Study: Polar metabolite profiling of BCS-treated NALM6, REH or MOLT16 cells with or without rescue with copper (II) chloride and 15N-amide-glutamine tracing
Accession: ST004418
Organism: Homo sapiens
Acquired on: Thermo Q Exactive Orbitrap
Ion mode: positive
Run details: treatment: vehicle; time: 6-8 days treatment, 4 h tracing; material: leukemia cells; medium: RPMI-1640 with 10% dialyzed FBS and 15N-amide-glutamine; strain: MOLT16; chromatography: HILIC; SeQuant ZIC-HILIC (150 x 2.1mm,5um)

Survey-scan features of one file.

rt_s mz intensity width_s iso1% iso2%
624 385.060 4.9e5 9 - -
624 451.049 4.9e5 9 - -
624 285.071 4.9e5 10 - -
624 365.067 4.8e5 10 - -
624 215.066 4.5e5 9 - -
624 247.092 4.4e5 13 - -
624 235.056 4.4e5 10 - -
624 248.123 4.2e5 7 - -
624 274.055 4.2e5 9 - -
624 376.097 4.1e5 10 - -
624 358.097 4.1e5 9 - -
624 351.042 4.1e5 12 - -
624 175.024 4.0e5 7 - -
624 195.077 4.0e5 10 - -
624 215.016 3.9e5 10 - -
624 427.086 3.9e5 9 - -
624 132.029 3.9e5 13 - -
624 352.086 3.9e5 16 - -
624 189.051 3.8e5 6 - -
624 360.112 3.8e5 10 - -
624 155.045 3.8e5 10 - -
624 214.071 3.7e5 6 - -
624 336.091 3.7e5 16 - -
624 248.076 3.7e5 16 - -
624 354.101 3.7e5 10 - -
624 245.076 3.7e5 9 - -
624 160.061 3.6e5 9 - -
624 240.069 3.5e5 18 - -
624 295.112 3.4e5 9 - -
624 213.087 3.4e5 7 - -
624 232.042 3.4e5 15 - -
624 225.072 3.3e5 4 - -
624 445.096 3.2e5 9 - -
624 265.102 3.2e5 9 - -
624 462.054 3.1e5 9 - -
624 274.103 3.1e5 6 - -
624 140.034 3.0e5 19 - -
624 383.092 3.0e5 13 - -
624 259.055 3.0e5 9 - -
624 433.107 3.0e5 9 - -
624 286.055 2.9e5 10 - -
624 235.092 2.9e5 9 - -
624 217.082 2.8e5 6 - -
624 415.097 2.7e5 4 - -
624 356.129 2.6e5 9 - -
624 184.082 2.5e5 13 - -
624 277.102 2.5e5 9 - -
624 144.029 2.5e5 12 - -
624 126.055 2.5e5 9 - -
624 216.050 2.4e5 15 - -
624 242.065 2.4e5 16 - -
624 405.112 2.3e5 9 - -
624 167.045 2.3e5 25 - -
624 187.072 2.3e5 6 - -
624 249.000 2.3e5 10 - -
624 312.091 2.3e5 9 - -
624 364.086 2.2e5 7 - -
624 421.108 2.2e5 25 - -
624 469.129 2.2e5 12 - -
624 305.049 2.2e5 9 - -
624 420.097 2.1e5 13 - -
624 349.134 2.1e5 9 - -
624 162.040 2.1e5 16 - -
624 353.107 2.0e5 32 - -
624 263.076 2.0e5 12 - -
624 255.008 1.9e5 13 - -
624 197.045 1.9e5 10 - -
624 113.023 1.9e5 18 - -
624 137.035 1.8e5 31 - -
624 172.061 1.8e5 19 - -
624 419.092 1.8e5 21 - -
624 229.081 1.8e5 31 - -
624 236.124 1.8e5 12 - -
624 215.055 1.8e5 18 - -
624 378.102 1.8e5 22 - -
624 323.059 1.8e5 12 - -
624 228.050 1.7e5 18 - -
624 197.056 1.6e5 23 - -
624 227.066 1.6e5 29 - -
624 280.101 1.6e5 7 - -
624 170.045 1.4e5 21 - -
624 436.107 1.4e5 15 - -
624 377.118 1.4e5 28 - -
624 290.097 1.3e5 44 - -
624 397.107 1.3e5 15 - -
624 388.097 1.3e5 16 - -
624 496.093 1.3e5 10 - -
624 290.050 1.2e5 21 - -
625 351.102 4.3e5 16 - -
625 363.053 4.1e5 21 - -
625 141.018 3.6e5 16 - -
625 415.118 3.3e5 9 - -
625 290.086 3.0e5 16 - -
625 147.029 2.8e5 13 - -
625 409.107 1.9e5 22 - -
625 177.066 1.9e5 25 - -
625 214.035 1.7e5 18 - -
625 153.066 1.7e5 46 - -
625 277.065 1.6e5 16 - -
625 111.079 1.6e5 18 - -
625 152.034 1.6e5 22 - -
625 252.071 1.4e5 13 - -
625 253.066 1.4e5 23 - -
625 371.059 1.2e5 13 - -
628 457.303 1.0e5 9 - -
629 134.118 1.0e5 19 - -
631 168.029 9.5e5 12 - -
631 288.070 4.9e5 13 - -
631 158.045 4.8e5 13 - -
631 186.040 4.3e5 6 - -
631 444.078 2.3e5 10 - -
631 449.033 2.2e5 10 - -
631 164.009 2.1e5 13 - -
631 335.096 1.9e5 27 - -
631 391.066 1.6e5 15 - -
631 560.134 1.5e5 28 - -
631 143.045 1.5e5 115 - -
631 509.101 1.4e5 10 - -
631 426.067 1.4e5 13 - -
631 210.040 1.1e5 13 - -
631 362.082 1.1e5 19 - -
631 317.060 1.1e5 9 - -
631 323.107 9.8e4 13 - -
631 387.102 8.6e4 40 - -
631 237.164 7.9e4 21 - -
631 392.081 7.9e4 10 - -
632 134.045 9.8e5 15 - -
632 264.071 6.8e5 7 - -
632 246.984 6.3e5 4 - -
632 118.079 3.8e5 18 - -
632 333.104 2.6e5 16 - -
632 395.091 2.5e5 19 - -
632 171.040 2.5e5 6 - -
632 209.003 2.4e5 31 - -
632 350.118 2.1e5 12 - -
632 439.019 2.0e5 12 - -
632 375.089 1.8e5 37 - -
632 461.015 1.5e5 10 - -
632 187.021 1.5e5 7 - -
632 250.055 1.5e5 15 - -
632 394.077 1.2e5 24 - -
632 124.040 1.1e5 6 - -
632 377.165 9.0e4 38 - -
632 388.085 8.9e4 19 - -
632 119.090 8.4e4 21 - -
634 406.057 2.8e5 9 - -
635 125.084 9.8e5 9 - -
635 75.055 1.3e5 18 - -
638 164.103 4.8e5 12 - -
638 201.051 3.2e5 16 - -
638 133.080 2.1e5 248 - -
638 335.072 1.3e5 19 - -
638 190.108 1.0e5 232 - -
638 103.058 7.9e4 6 - -
638 302.097 7.8e4 21 - -
638 201.087 7.7e4 7 - -
640 104.107 1.1e6 12 - -
640 95.060 4.0e5 28 - -
640 102.128 2.2e5 12 - -
640 115.123 1.1e5 30 - -
640 302.242 1.0e5 24 - -
643 280.065 4.3e5 15 - -
643 347.058 2.5e5 25 - -
643 626.117 2.5e5 7 - -
643 475.095 2.2e5 12 - -
643 246.060 2.2e5 16 - -
643 390.102 2.1e5 16 - -
643 345.055 1.1e5 16 - -
643 342.101 1.1e5 40 - -
643 158.165 9.5e4 30 - -
643 311.107 8.9e4 12 - -
643 164.085 8.8e4 21 - -
643 262.055 8.5e4 7 - -
644 262.050 4.4e5 22 - -
644 118.079 3.5e5 12 - -
644 295.076 3.4e5 12 - -
644 408.112 1.8e5 33 - -
644 317.047 1.5e5 21 - -
644 146.165 1.4e5 22 - -
644 397.164 1.4e5 61 - -
644 599.003 1.2e5 19 - -
644 459.088 8.8e4 19 - -
644 255.008 8.6e4 18 - -
644 507.103 8.2e4 10 - -
644 102.091 8.2e4 240 - -
644 320.079 7.6e4 12 - -
646 81.045 3.8e5 6 - -
646 87.092 3.4e5 10 - -
646 444.379 1.2e5 146 - -
649 203.053 1.3e5 9 - -
649 391.035 1.2e5 9 - -
649 234.077 9.2e4 19 - -
650 329.060 8.9e5 30 16 -
650 230.027 8.3e5 21 - -
650 598.000 4.8e5 19 - -
650 306.081 3.9e5 31 - -
650 447.067 3.7e5 10 25 -
650 385.026 3.5e5 15 - -
650 360.054 3.1e5 21 - -
650 285.071 3.1e5 28 - -
